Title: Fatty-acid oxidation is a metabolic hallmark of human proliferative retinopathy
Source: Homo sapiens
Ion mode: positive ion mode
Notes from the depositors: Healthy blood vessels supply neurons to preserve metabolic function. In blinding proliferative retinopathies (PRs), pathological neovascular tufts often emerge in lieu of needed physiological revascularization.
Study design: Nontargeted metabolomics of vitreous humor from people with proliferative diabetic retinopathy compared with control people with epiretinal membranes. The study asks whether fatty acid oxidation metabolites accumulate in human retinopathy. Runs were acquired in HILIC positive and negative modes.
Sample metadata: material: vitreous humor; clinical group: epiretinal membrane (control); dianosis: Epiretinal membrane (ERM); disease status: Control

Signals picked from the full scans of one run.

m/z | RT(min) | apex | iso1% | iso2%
123.080 | 0.35 | 3.5e5 | - | -
171.102 | 0.35 | 1.3e5 | - | -
100.112 | 0.36 | 1.3e6 | - | -
116.107 | 0.36 | 4.3e5 | - | -
144.138 | 0.36 | 2.8e5 | - | -
118.086 | 0.36 | 1.0e5 | - | -
88.112 | 0.37 | 1.1e5 | - | -
144.982 | 0.38 | 4.0e5 | - | -
146.980 | 0.38 | 1.7e5 | - | -
90.977 | 0.38 | 1.3e5 | - | -
133.982 | 0.38 | 1.0e5 | - | -
216.923 | 0.38 | 9.6e4 | - | -
226.951 | 0.38 | 9.1e4 | - | -
164.136 | 0.38 | 8.5e4 | - | -
135.102 | 0.39 | 8.4e5 | - | -
250.178 | 0.39 | 1.8e5 | - | -
184.986 | 0.39 | 1.2e5 | - | -
107.967 | 0.39 | 9.2e4 | - | -
133.086 | 0.39 | 7.7e4 | - | -
141.959 | 0.42 | 1.5e5 | - | -
163.133 | 0.43 | 8.9e5 | - | -
130.086 | 0.43 | 1.6e5 | - | -
120.056 | 0.43 | 9.2e4 | - | -
356.280 | 0.43 | 7.6e4 | - | -
234.134 | 0.44 | 1.0e5 | - | -
537.165 | 0.44 | 9.6e4 | - | -
83.060 | 0.45 | 9.3e5 | - | -
158.096 | 0.45 | 8.0e4 | - | -
167.013 | 0.48 | 1.5e5 | - | -
182.985 | 0.49 | 3.2e5 | - | -
125.986 | 0.49 | 1.8e5 | - | -
83.060 | 0.53 | 1.2e6 | - | -
122.096 | 0.54 | 8.5e4 | - | -
171.102 | 0.54 | 7.8e4 | - | -
173.081 | 0.55 | 1.7e5 | 8 | -
124.087 | 0.55 | 1.0e6 | - | -
140.107 | 0.56 | 1.1e6 | - | -
85.076 | 0.57 | 2.7e5 | - | -
123.079 | 0.57 | 1.8e5 | - | -
214.084 | 0.63 | 8.9e4 | - | -
